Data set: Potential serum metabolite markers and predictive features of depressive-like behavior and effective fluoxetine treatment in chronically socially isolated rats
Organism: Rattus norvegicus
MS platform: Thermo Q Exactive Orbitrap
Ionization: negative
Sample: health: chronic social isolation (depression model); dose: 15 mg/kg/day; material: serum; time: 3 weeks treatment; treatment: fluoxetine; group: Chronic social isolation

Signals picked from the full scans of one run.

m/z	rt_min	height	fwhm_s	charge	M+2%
299.1571	6.16	2.9e5	23	1	-
328.1168	6.16	2.6e5	27	1	35
447.1340	6.16	2.3e5	13	1	-
398.1666	6.16	2.2e5	23	1	-
301.0563	6.16	1.5e5	23	1	-
510.2524	6.16	8.2e4	13	-	-
393.0366	6.16	7.7e4	17	-	-
362.1529	6.16	6.1e4	20	-	-
406.1523	6.16	5.6e4	27	-	-
607.2692	6.16	5.0e4	17	-	-
377.1178	6.16	4.7e4	26	1	-
390.1575	6.16	4.5e4	20	1	-
426.1617	6.16	4.2e4	23	1	-
594.2036	6.16	4.0e4	17	-	-
352.1432	6.16	3.7e4	13	-	-
179.1159	6.16	3.6e4	33	-	-
110.0988	6.16	3.5e4	20	-	-
442.1925	6.16	3.1e4	23	-	-
158.0104	6.16	3.1e4	13	-	-
292.1230	6.16	2.9e4	27	-	-
392.0656	6.16	2.9e4	20	-	-
135.0309	6.16	2.3e4	40	-	-
382.1717	6.16	2.3e4	26	-	-
204.0408	6.16	2.1e4	56	-	-
309.0453	6.16	1.9e4	23	-	-
135.0197	6.16	1.9e4	60	-	-
170.1196	6.16	1.8e4	17	-	-
276.0544	6.16	1.7e4	17	-	-
389.1611	6.16	1.6e4	27	-	-
458.0380	6.16	1.5e4	13	-	-
405.1839	6.16	1.4e4	30	-	-
346.1675	6.16	1.2e4	20	-	-
116.0084	6.16	1.1e4	20	-	-
193.0360	6.16	1.1e4	27	-	-
155.9530	6.16	1.0e4	23	-	-
185.1190	6.16	9.3e3	47	-	-
246.9918	6.21	3.4e5	17	-	-
286.0025	6.21	2.9e5	13	-	-
221.0670	6.21	1.8e5	16	1	-
288.1088	6.21	6.7e4	17	-	-
89.0156	6.21	4.9e4	26	-	-
186.0463	6.21	3.2e4	53	-	-
318.0651	6.21	2.9e4	13	-	-
472.2033	6.21	2.1e4	39	-	-
118.0061	6.21	1.3e4	26	-	-
490.1540	6.21	1.3e4	23	-	-
145.0154	6.21	1.3e4	17	-	-
191.0108	6.21	8.9e3	26	-	-
153.0204	6.27	1.3e5	13	-	-
109.0308	6.27	1.1e5	16	-	-
71.0139	6.27	1.0e5	20	-	-
268.0494	6.27	9.9e4	13	-	-
157.0264	6.27	2.4e4	13	-	-
723.4967	6.27	2.0e4	20	-	-
695.4673	6.27	1.8e4	16	-	-
284.0620	6.27	1.1e4	13	-	-
113.0369	6.27	1.0e4	16	-	-
127.0162	6.27	9.9e3	37	-	-
89.0223	6.32	3.0e5	76	-	-
642.2614	6.32	4.3e4	20	-	-
93.0101	6.32	3.0e4	39	-	-
193.0295	6.32	2.9e4	13	-	-
173.0827	6.32	2.3e4	16	-	-
248.9218	6.32	1.8e4	47	-	-
292.6038	6.32	1.4e4	23	-	-
278.0702	6.38	5.9e5	13	1	5
91.0043	6.38	5.8e5	83	-	-
86.0002	6.38	2.4e5	13	-	-
187.0426	6.38	1.5e5	60	1	-
482.1337	6.38	1.2e5	10	-	-
83.0255	6.38	8.7e4	166	-	-
346.1076	6.38	8.1e4	10	-	-
738.5086	6.38	3.5e4	13	-	-
229.0832	6.38	2.7e4	13	-	-
231.0320	6.38	2.1e4	70	-	-
312.0580	6.38	1.2e4	13	-	-
243.9680	6.43	7.8e4	83	-	-
313.0927	6.43	7.6e4	13	-	-
195.8116	6.43	5.0e4	13	-	-
108.0229	6.43	3.4e4	16	-	-
671.4655	6.43	3.2e4	26	-	-
259.9628	6.43	2.9e4	113	-	-
740.5219	6.43	2.3e4	13	-	-
286.6221	6.43	2.2e4	13	-	-
173.9633	6.43	9.5e3	33	-	-
212.0417	6.49	1.0e5	13	-	-
807.4327	6.49	8.7e4	13	-	-
89.0473	6.49	8.1e4	70	-	-
197.8085	6.49	7.7e4	16	-	-
247.0632	6.49	5.4e4	23	-	-
199.8057	6.49	2.9e4	13	-	-
480.1146	6.54	2.4e5	13	1	-
453.0958	6.54	1.7e5	10	-	-
185.0230	6.54	9.7e4	20	-	-
74.0249	6.54	5.5e4	10	-	-
117.0320	6.54	3.0e4	13	-	-
433.1140	6.59	4.0e5	13	1	-
337.0388	6.59	3.9e5	13	1	-
279.6142	6.59	2.3e5	13	2	-
203.0680	6.59	1.4e5	13	-	-
